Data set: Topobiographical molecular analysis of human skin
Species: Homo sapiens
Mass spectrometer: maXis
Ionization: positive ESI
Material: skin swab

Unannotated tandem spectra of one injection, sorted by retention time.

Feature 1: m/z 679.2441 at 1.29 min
high [>33%]: 337.1049 365.1340
mid [8-33%]: 338.1064 366.1364 367.1451
low [<8%]: 338.1747 368.1464 440.4917 524.0443 670.3074

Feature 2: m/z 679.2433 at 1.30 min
high [>33%]: 337.1034 365.1352
mid [8-33%]: 338.1049 366.1390
low [<8%]: 205.0938 342.0796 367.1372 368.1471 386.9313 470.8787

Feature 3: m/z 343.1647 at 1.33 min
high [>33%]: 105.0326 163.0750
mid [8-33%]: 164.0750 183.0961
low [<8%]: 117.0570 133.0243 165.0786 184.1017 289.1870 313.0947

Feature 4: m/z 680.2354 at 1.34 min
high [>33%]: 337.1042 365.1345 366.1370
mid [8-33%]: 338.1063
low [<8%]: 139.0390 288.0422 339.1166 365.2416 406.1591 415.0136

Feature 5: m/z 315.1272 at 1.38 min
high [>33%]: 149.0585
mid [8-33%]: 105.0335 106.0346 150.0624
low [<8%]: 157.0815 170.0600 217.1253 263.0882 265.0913 281.0964

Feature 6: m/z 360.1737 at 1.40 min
high [>33%]: 105.0331 163.0750
mid [8-33%]: 106.0363 164.0782
low [<8%]: 91.0541 167.0299 178.0940 181.0489 262.0993 300.9550

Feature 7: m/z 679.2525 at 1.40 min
high [>33%]: 337.1044 365.1352
mid [8-33%]: 338.1100 366.1382
low [<8%]: 240.8853 371.9256 377.1854 490.9771 499.1207 586.4726

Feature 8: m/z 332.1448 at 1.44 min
high [>33%]: 105.0323 149.0588
mid [8-33%]: 150.0611 167.0713
low [<8%]: 106.0359 123.0425 137.0587 137.9836 151.0685 232.1259

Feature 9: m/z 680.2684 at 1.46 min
high [>33%]: 337.1037 365.1352
mid [8-33%]: 338.1052 366.1355 367.1415
low [<8%]: 149.0640 252.9430 299.1503 327.2162 653.0527

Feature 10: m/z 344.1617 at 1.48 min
high [>33%]: 105.0334 163.0747
mid [8-33%]: 106.0379 164.0778 183.0998
low [<8%]: 164.0346 165.0930 284.0609 329.0747 333.7036

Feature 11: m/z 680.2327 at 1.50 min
high [>33%]: 337.1051 365.1353
mid [8-33%]: 338.1084 366.1399
low [<8%]: 110.9735 297.9928 339.1082 392.9065 545.6395 558.0955

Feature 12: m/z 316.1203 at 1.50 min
high [>33%]: 149.0595
mid [8-33%]: 105.0332 106.0358 150.0604
low [<8%]: 107.0340 128.0350 150.0341 185.1051 212.0609 268.0714

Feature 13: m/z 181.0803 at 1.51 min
high [>33%]: 97.9671 125.0591 141.9561 159.9695 165.0932
mid [8-33%]: 95.9726 123.0843 137.0557 137.0980 159.0668

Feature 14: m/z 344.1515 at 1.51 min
high [>33%]: 105.0328 163.0747
mid [8-33%]: 164.0779 183.0970
low [<8%]: 117.0742 132.0996 144.0818 165.0786 174.9901 302.1426

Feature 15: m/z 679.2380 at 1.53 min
high [>33%]: 337.1040 365.1349 366.1396
low [<8%]: 338.1067 339.1145 365.1871 367.1390 388.0740 399.1058 623.0341

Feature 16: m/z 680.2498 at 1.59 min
high [>33%]: 337.1052 365.1348
mid [8-33%]: 338.1034 366.1372
low [<8%]: 339.1096 341.1866 343.1578 367.1465 562.9150 659.0873

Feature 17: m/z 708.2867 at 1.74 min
high [>33%]: 365.1339
mid [8-33%]: 366.1373 367.1368
low [<8%]: 241.0829 271.0679 358.2207 388.0115 547.1871 569.1779 624.8917

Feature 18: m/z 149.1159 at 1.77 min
high [>33%]: 105.0323
mid [8-33%]: 97.9665 106.0367 121.0221 121.0986 129.0757 132.0020 136.9929 145.1050

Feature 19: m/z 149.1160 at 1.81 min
high [>33%]: 105.0342 106.0326
mid [8-33%]: 97.9881 106.0531 110.0101 111.0782 112.0484 119.0248 137.0534 147.0297

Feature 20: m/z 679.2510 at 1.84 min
high [>33%]: 337.1035 365.1341 366.1378
mid [8-33%]: 338.1078
low [<8%]: 237.9414 305.0177 314.1369 335.1980 367.1418 528.0435

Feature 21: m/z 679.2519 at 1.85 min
high [>33%]: 337.1041 365.1341
mid [8-33%]: 366.1376
low [<8%]: 286.0917 303.9873 327.8280 338.1065 367.1354 444.0959 516.1010

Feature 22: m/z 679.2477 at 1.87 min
high [>33%]: 337.1035 365.1339
mid [8-33%]: 338.1074 366.1381 367.1390
low [<8%]: 110.0726 199.1092 240.9963 321.0883 362.1105

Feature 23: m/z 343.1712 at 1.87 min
high [>33%]: 105.0330 163.0747
mid [8-33%]: 164.0774
low [<8%]: 106.0365 110.0705 163.0379 193.0516 197.0526 269.0421 327.2055

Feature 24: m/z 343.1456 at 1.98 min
high [>33%]: 105.0330 163.0746
mid [8-33%]: 106.0326 164.0796
low [<8%]: 165.0190 165.0862 193.0462 223.0567 235.0674 311.2366

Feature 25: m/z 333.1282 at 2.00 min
high [>33%]: 149.0587
mid [8-33%]: 105.0316 137.0571 150.0617 167.0676 168.0748
low [<8%]: 171.1013 252.0871 271.0962 297.1354

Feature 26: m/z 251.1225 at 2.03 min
high [>33%]: 251.1250
mid [8-33%]: 91.0541 137.0558 153.0222 157.0273 162.9974 191.9428 213.0115 233.0690 235.0430

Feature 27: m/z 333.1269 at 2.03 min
high [>33%]: 149.0587
mid [8-33%]: 105.0339 137.0588 150.0642 167.0697
low [<8%]: 122.0830 123.0414 169.0762 212.0464 271.1032

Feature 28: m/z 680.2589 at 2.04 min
high [>33%]: 337.1031 365.1360 366.1372
mid [8-33%]: 338.1067
low [<8%]: 161.0614 185.0807 339.1070 367.1364 367.2893 407.1853

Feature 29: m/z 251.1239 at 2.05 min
high [>33%]: 251.1250
mid [8-33%]: 123.1220 176.9893 197.1085 203.0428 206.0931 217.1020 221.0448 225.0534 233.0702

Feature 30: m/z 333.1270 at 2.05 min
high [>33%]: 149.0589
mid [8-33%]: 105.0337 137.0583 167.0700
low [<8%]: 122.0347 138.0630 168.0747 224.0464 283.0876 303.1180

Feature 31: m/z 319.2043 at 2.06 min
high [>33%]: 171.0984
mid [8-33%]: 103.0546 107.0525 125.0242 172.0998 195.0567 209.0768 225.0773
low [<8%]: 165.0470 223.1338

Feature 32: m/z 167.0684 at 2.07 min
high [>33%]: 149.1165
mid [8-33%]: 111.0080 117.0904 125.0599 131.1050 141.0534 151.0367 165.0512 165.0902 167.0708

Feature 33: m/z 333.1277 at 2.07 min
high [>33%]: 105.0327 149.0589
mid [8-33%]: 123.0448 137.0583 150.0639 167.0690
low [<8%]: 151.0429 168.0731 214.0487 303.1205

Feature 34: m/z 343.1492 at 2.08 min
high [>33%]: 105.0335 163.0746
mid [8-33%]: 164.0774
low [<8%]: 89.0581 106.0367 120.0660 147.0417 181.0497 207.0332 326.2606

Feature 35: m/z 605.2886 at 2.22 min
high [>33%]: 365.1353 605.2926
mid [8-33%]: 225.0594 253.1066 257.1043 337.1075 366.1362 397.1423 559.2567 599.2882

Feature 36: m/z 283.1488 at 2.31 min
high [>33%]: 283.1516
mid [8-33%]: 121.1030 147.9786 163.0710 165.0522 211.0950 241.0180 249.1097 265.1127 281.1342

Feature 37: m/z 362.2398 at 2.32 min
high [>33%]: 163.0750 362.2364
mid [8-33%]: 105.0336 164.0776
low [<8%]: 106.0365 209.0581 231.0610 243.0942 310.0872 317.0790

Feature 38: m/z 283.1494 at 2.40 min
high [>33%]: 281.1344 283.1530
mid [8-33%]: 117.0892 119.0833 177.0527 193.0596 198.1257 223.0980 247.1349 265.1453

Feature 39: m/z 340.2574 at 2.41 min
high [>33%]: 105.0346 163.0749 322.2464 338.1050 340.2578
mid [8-33%]: 96.0813 114.0893 227.1708 257.2487 327.7487

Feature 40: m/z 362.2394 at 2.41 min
high [>33%]: 163.0750
mid [8-33%]: 105.0332 164.0767 362.2404
low [<8%]: 106.0357 151.0561 241.0981 243.0964 331.0828 342.0941

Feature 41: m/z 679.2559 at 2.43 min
high [>33%]: 337.1026 365.1337
mid [8-33%]: 338.1079 366.1375 367.1362
low [<8%]: 128.0725 467.1863 557.6959 584.9566 585.1345

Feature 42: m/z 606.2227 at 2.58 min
high [>33%]: 265.1416 267.1580 365.1351 606.2230
mid [8-33%]: 137.0651 167.0710 227.0562 307.1499 337.1031 430.1055

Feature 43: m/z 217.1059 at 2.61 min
high [>33%]: 111.0433 155.0695 173.0799 217.1056
mid [8-33%]: 174.0843 199.0960
low [<8%]: 112.0464 129.0552 146.9958 189.0896

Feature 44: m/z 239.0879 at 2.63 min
high [>33%]: 239.0882
mid [8-33%]: 219.1020
low [<8%]: 103.0541 105.0318 111.0824 120.0806 131.0847 160.0814 220.1131 221.1088

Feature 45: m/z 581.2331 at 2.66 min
high [>33%]: 167.0708 249.1107 365.1357 417.1530
mid [8-33%]: 181.0484 267.1541 337.1047 366.1365 367.1434 579.2096

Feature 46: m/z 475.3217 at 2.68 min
high [>33%]: 475.3226
mid [8-33%]: 261.1092
low [<8%]: 169.0504 245.1125 246.1040 247.0963 269.1107 282.1141 291.0462 399.9126

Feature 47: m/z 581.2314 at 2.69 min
high [>33%]: 365.1347
mid [8-33%]: 366.1402 417.1547 579.2062
low [<8%]: 249.1118 267.1566 337.1027 367.1395 403.1723 404.1756

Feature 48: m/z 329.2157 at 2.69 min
high [>33%]: 149.0602 329.2155
mid [8-33%]: 105.0317 123.0412 144.0580 208.0499 229.1611 249.1121 286.2784 294.1783

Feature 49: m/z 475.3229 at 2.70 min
high [>33%]: 475.3249
mid [8-33%]: 181.0521 261.1107
low [<8%]: 233.0812 239.0875 297.1453 325.0837 371.1401 385.0979 473.6873

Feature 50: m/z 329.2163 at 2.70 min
high [>33%]: 149.0586 329.2162
mid [8-33%]: 91.0565 105.0321 137.0604 175.1163 196.1050 235.1325 286.2788
low [<8%]: 215.1058

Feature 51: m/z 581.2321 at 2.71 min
high [>33%]: 337.1025 365.1348
mid [8-33%]: 233.1207 267.1552 366.1397 387.1449 401.1589 417.1542 418.1580 579.2130

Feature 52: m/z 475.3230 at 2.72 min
high [>33%]: 475.3240
mid [8-33%]: 261.1078
low [<8%]: 128.0770 219.1033 267.1595 277.1498 297.1474 343.1099 457.3138 473.1768

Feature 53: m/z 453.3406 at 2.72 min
high [>33%]: 453.3429
mid [8-33%]: 113.1092 114.0907 155.0691 181.0479 227.0892 229.1038 239.0889 347.1512 348.1481

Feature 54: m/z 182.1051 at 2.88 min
high [>33%]: 163.1325
mid [8-33%]: 107.0706 164.1365 182.1051
low [<8%]: 163.0308 165.0874 165.1370 180.1601

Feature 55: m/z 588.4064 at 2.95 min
high [>33%]: 588.4084
mid [8-33%]: 365.1378 570.3973
low [<8%]: 181.0485 198.0139 247.0933 248.1442 328.1305 399.2449 427.1559

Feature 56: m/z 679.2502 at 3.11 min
high [>33%]: 337.1024 365.1340
mid [8-33%]: 338.1088 366.1375
low [<8%]: 243.0983 319.1156 335.1825 365.1920 367.1374 367.2140

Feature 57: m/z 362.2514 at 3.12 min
high [>33%]: 105.0326 163.0748
mid [8-33%]: 164.0789 167.0683 251.1992 326.2308 327.2255 329.0981
low [<8%]: 177.1311 308.2202

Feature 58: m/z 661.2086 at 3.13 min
high [>33%]: 181.0501
mid [8-33%]: 177.0547 199.0653 279.0735 283.0966 301.1063 319.1160 343.1029 365.1341 513.1332

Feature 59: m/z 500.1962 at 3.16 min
high [>33%]: 500.1936
mid [8-33%]: 140.0500 153.0935 163.0684 181.0483 195.0095 233.1508 285.1588 331.1230 341.1365

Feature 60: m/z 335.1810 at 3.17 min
high [>33%]: 105.0336 149.0588 150.0635 335.1798
mid [8-33%]: 106.0367 121.0680 123.1198 225.1488 319.1479 333.1680

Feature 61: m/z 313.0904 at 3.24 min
high [>33%]: 105.0333 149.0592
mid [8-33%]: 108.0202 151.0396 153.0671 197.0574 223.0683 279.1389 279.2045 295.0817

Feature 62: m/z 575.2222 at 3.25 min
high [>33%]: 365.1334
mid [8-33%]: 366.1372 367.1368
low [<8%]: 229.1127 261.1016 337.1016 364.1655 458.1397 567.3337 567.8073

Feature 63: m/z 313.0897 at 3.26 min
high [>33%]: 149.0581
mid [8-33%]: 105.0330 165.0904 189.1298
low [<8%]: 99.0833 125.0953 131.0855 156.1117 163.0354 229.0646

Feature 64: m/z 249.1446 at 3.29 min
high [>33%]: 111.0760 131.0473 142.0178 167.1059 173.0964 176.0753 192.1135 199.0783 207.0988 249.1437

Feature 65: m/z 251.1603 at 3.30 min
high [>33%]: 251.1602
low [<8%]: 101.0590 125.0909 159.0141 179.0876 199.0812 205.0889 209.0592 218.0667 249.1442

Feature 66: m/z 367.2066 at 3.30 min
high [>33%]: 365.1348 367.2086
mid [8-33%]: 251.1255 309.1656
low [<8%]: 143.1098 208.0212 252.1279 291.1492 365.1923 365.2383

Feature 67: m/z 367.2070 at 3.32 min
high [>33%]: 365.1342 367.2086
mid [8-33%]: 243.0974 251.1251 365.1901
low [<8%]: 195.0983 291.1548 293.1266 309.1677 310.1696

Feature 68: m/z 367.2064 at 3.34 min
high [>33%]: 365.1350
mid [8-33%]: 251.1236 365.1929 367.2105
low [<8%]: 127.1113 183.0979 223.1188 243.0965 309.1670 331.1870

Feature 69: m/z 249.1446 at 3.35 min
high [>33%]: 249.1462
mid [8-33%]: 128.0792 160.0497 210.9966
low [<8%]: 117.0927 123.0844 191.1392 200.0923 209.0662 218.1342

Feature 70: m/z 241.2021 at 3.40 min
high [>33%]: 241.2037
mid [8-33%]: 129.0528 133.0999 163.0724 178.0620 197.1115 201.1112 222.1503 225.1132 239.0833

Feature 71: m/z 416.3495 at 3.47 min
high [>33%]: 416.3517
low [<8%]: 95.0874 119.0877 223.1278 233.0750 322.0938 352.1954 354.0609 363.2009 379.2458

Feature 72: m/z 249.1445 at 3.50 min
high [>33%]: 249.1448
mid [8-33%]: 129.0553 247.1282
low [<8%]: 96.0884 118.0442 131.0505 147.9132 161.0941 190.1292 213.1159

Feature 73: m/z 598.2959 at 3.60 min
high [>33%]: 184.0728 598.2980
mid [8-33%]: 98.9818 124.9985 185.0767 470.2791
low [<8%]: 87.0284 155.0851 209.1131 595.3399

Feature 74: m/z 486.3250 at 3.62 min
high [>33%]: 486.3254
mid [8-33%]: 129.0901 133.0839 147.0985 173.1164 191.1227 367.2417 417.2599 469.1544 483.2611

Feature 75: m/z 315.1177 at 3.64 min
high [>33%]: 149.0590
mid [8-33%]: 105.0328 150.0618
low [<8%]: 106.0346 123.0425 147.0464 149.0227 154.9440 188.0404 218.1019

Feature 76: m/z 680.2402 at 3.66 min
high [>33%]: 337.1044 365.1350
mid [8-33%]: 338.1077 365.1922 366.1384 366.1987 680.2381
low [<8%]: 191.1145 337.1638 367.2061

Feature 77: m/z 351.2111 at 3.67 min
high [>33%]: 351.2129
mid [8-33%]: 133.0862 349.1994
low [<8%]: 189.1217 195.0996 207.0760 213.1091 259.1464 317.2081 349.1624

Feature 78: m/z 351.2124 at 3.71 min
high [>33%]: 351.2131
mid [8-33%]: 349.1970
low [<8%]: 99.0458 153.0911 195.0984 211.1315 220.0706 291.1513 317.2068 349.1605

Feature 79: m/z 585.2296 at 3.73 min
high [>33%]: 359.1484 389.1560
mid [8-33%]: 151.0406 153.0551 167.0702 240.0774 253.0884 307.0904 357.1278 360.1490

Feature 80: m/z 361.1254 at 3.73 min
high [>33%]: 105.0331 163.0749
mid [8-33%]: 164.0783 179.0662 359.2030
low [<8%]: 106.0358 117.0763 207.1789 325.2067 329.1026

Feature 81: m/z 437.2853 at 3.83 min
high [>33%]: 437.2862
mid [8-33%]: 235.0918 435.2664
low [<8%]: 116.0568 167.0710 181.0619 340.1006 376.0935 381.1224 385.2594

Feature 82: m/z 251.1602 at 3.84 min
high [>33%]: 251.1608
mid [8-33%]: 160.0739 197.0583 233.1486 249.1465
low [<8%]: 127.1069 152.0695 159.0267 176.0596 234.1812

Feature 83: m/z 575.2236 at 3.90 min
high [>33%]: 337.1041
mid [8-33%]: 261.1096 338.1069 365.1366
low [<8%]: 177.1030 195.1094 209.1467 281.1597 378.2167 522.6705

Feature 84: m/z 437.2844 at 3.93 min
high [>33%]: 437.2844
mid [8-33%]: 435.2330 435.2678
low [<8%]: 97.0672 97.1025 135.0775 147.1164 285.1609 391.2213 419.2808

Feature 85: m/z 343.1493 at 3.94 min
high [>33%]: 105.0330 163.0743
mid [8-33%]: 149.0979 164.0767 249.1865
low [<8%]: 106.0351 123.0811 127.1091 289.1753 309.2043

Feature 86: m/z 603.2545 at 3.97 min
high [>33%]: 365.1350
mid [8-33%]: 261.1088 366.1390
low [<8%]: 131.0801 201.0975 215.0266 243.0934 262.1164 283.1801 367.1390

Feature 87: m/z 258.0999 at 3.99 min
high [>33%]: 163.0749 239.1273
mid [8-33%]: 105.0332 164.0785 240.1295 258.1008
low [<8%]: 106.0358 117.0898 165.0817 241.1315

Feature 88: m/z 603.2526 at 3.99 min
high [>33%]: 365.1357
mid [8-33%]: 261.1088 366.1364
low [<8%]: 262.1133 294.0885 367.1379 387.1389 545.1750 567.3122 581.2795

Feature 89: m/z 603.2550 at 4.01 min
high [>33%]: 365.1343
mid [8-33%]: 261.1082 262.1117 366.1362
low [<8%]: 95.0486 133.0633 181.0618 361.2257 367.1354 601.2449

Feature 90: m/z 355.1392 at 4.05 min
high [>33%]: 236.0792
mid [8-33%]: 118.0860 163.0684 238.0791 273.0642
low [<8%]: 117.0377 154.1038 195.1372 214.0714 292.0713

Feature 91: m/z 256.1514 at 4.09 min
high [>33%]: 163.0755
mid [8-33%]: 105.0337 117.0910 164.0781
low [<8%]: 106.0366 118.0932 123.0444 219.1349 239.1268 254.1682

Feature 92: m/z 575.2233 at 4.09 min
high [>33%]: 261.1087 337.1028
mid [8-33%]: 338.1089
low [<8%]: 128.1175 209.1525 262.1116 335.1847 335.2243 365.1344 366.1398

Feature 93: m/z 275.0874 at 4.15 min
high [>33%]: 275.0887
low [<8%]: 149.0589 150.0923 195.0759 231.1543 233.0504 242.0934 258.2480 273.0743 273.1123

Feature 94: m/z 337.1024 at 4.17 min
high [>33%]: 337.1021
mid [8-33%]: 335.2208
low [<8%]: 109.0653 125.0597 151.0728 165.1005 165.1235 201.1312 225.1486 234.1475

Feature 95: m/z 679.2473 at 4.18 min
high [>33%]: 337.1030 365.1361 366.1378
mid [8-33%]: 149.0930 335.1819 338.1081 629.3817
low [<8%]: 121.0985 197.1362 368.2192

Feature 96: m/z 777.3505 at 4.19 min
high [>33%]: 777.3465
mid [8-33%]: 95.0524 105.0684 131.0850 191.0699 355.1076 357.1298 417.1681 437.1816 457.2711

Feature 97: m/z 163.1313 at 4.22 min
high [>33%]: 105.0328
mid [8-33%]: 106.0359
low [<8%]: 104.8952 107.0667 117.0676 122.1091 123.0777 124.0412 147.0366 154.9017

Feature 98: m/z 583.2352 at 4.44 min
high [>33%]: 583.2384
mid [8-33%]: 227.1728 267.1551 302.2655 523.2107 525.2006
low [<8%]: 190.1317 243.1522 345.1714 391.9214

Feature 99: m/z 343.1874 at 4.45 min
high [>33%]: 105.0332 163.0740
mid [8-33%]: 164.0806 309.2062
low [<8%]: 106.0379 117.0763 198.1452 243.2111 291.1953 308.2231

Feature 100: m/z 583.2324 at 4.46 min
high [>33%]: 583.2338
mid [8-33%]: 125.0931 133.0846 143.0853 146.1029 199.1203 337.1057 580.3508 581.3602
low [<8%]: 356.7205

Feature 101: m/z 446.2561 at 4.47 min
high [>33%]: 233.1220 321.1716 322.1703 429.2448
mid [8-33%]: 145.0660 147.0450 241.1456 245.1358 259.1524 261.1061

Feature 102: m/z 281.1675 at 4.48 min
high [>33%]: 107.0486 133.0641 187.1125 199.0739 211.0748
mid [8-33%]: 123.0411 147.0789 212.0768 213.0910 225.0880

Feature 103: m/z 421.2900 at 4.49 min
high [>33%]: 419.2685 421.2907
mid [8-33%]: 171.1427 190.0550 261.1100 273.1304 305.1494 347.1022 366.2344 403.2829

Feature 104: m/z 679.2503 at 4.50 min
high [>33%]: 337.1046 365.1361
mid [8-33%]: 338.1064 366.1380
low [<8%]: 133.0639 311.1942 339.1171 367.1440 385.2513 385.9618

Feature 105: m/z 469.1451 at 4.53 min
high [>33%]: 469.1468
low [<8%]: 261.1103 262.1156 336.1340 365.1283 419.2775 435.2687 451.2223 466.2598 467.2645

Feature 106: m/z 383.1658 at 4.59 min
high [>33%]: 383.1656
mid [8-33%]: 263.1237 323.1480 368.2271 381.1343 381.1856
low [<8%]: 170.1040 211.0804 239.0220 277.0809

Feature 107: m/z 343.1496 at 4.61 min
high [>33%]: 105.0331 163.0749
mid [8-33%]: 164.0768 171.1012 240.2319 291.1927
low [<8%]: 106.0388 110.0288 144.0603 289.1769

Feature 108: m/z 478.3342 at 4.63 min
high [>33%]: 316.2812 478.3362
mid [8-33%]: 149.1288 179.1051 199.1316 261.1119 317.2796 358.2931 399.2328 460.3113

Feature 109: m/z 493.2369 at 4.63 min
high [>33%]: 493.2390
mid [8-33%]: 93.0684 273.1618 399.2407 401.2111 475.2904
low [<8%]: 99.0477 200.0698 261.1119 468.1559

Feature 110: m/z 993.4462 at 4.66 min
high [>33%]: 993.4518
mid [8-33%]: 173.0755 473.1922
low [<8%]: 119.0529 129.0712 337.0896 527.8148 812.2614 905.4163 991.5035

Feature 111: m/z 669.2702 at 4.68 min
high [>33%]: 669.2737
mid [8-33%]: 128.0635 145.0993 163.1166 169.0993 329.1575 337.2054 339.1990 365.1357 554.9714

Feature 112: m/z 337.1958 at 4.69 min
high [>33%]: 335.2166 337.1963
mid [8-33%]: 121.0439 167.0709 231.1334 245.0813 293.1765 295.1406 317.0647 334.6630

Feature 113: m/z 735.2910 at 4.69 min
high [>33%]: 735.2939
mid [8-33%]: 419.2320
low [<8%]: 203.1059 209.1304 440.2538 610.2376 611.4070 691.1016 731.3295 733.4146

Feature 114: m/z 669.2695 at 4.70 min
high [>33%]: 669.2732
mid [8-33%]: 141.0687 169.1012
low [<8%]: 171.1115 202.1165 316.2851 366.1430 409.9135 528.2465 610.2620

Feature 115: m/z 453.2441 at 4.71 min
high [>33%]: 453.2473
mid [8-33%]: 117.0694 141.1141 226.0774 227.1272 277.1503 301.2134 352.2176 451.1818 451.2616

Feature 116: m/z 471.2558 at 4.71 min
high [>33%]: 227.1261 228.1316 453.2462
mid [8-33%]: 137.1344 163.1128 211.1497 245.1376 261.1101 283.1545 454.2481

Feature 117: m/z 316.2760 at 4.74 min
high [>33%]: 149.0588 280.2593
mid [8-33%]: 105.0322 150.0612
low [<8%]: 198.0781 233.2266 243.1769 269.1594 298.2780 314.3515

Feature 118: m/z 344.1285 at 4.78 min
high [>33%]: 163.0755 344.1306
mid [8-33%]: 105.0332 155.0709 164.0773 251.0779 273.0652 309.2043
low [<8%]: 145.0168 255.0502
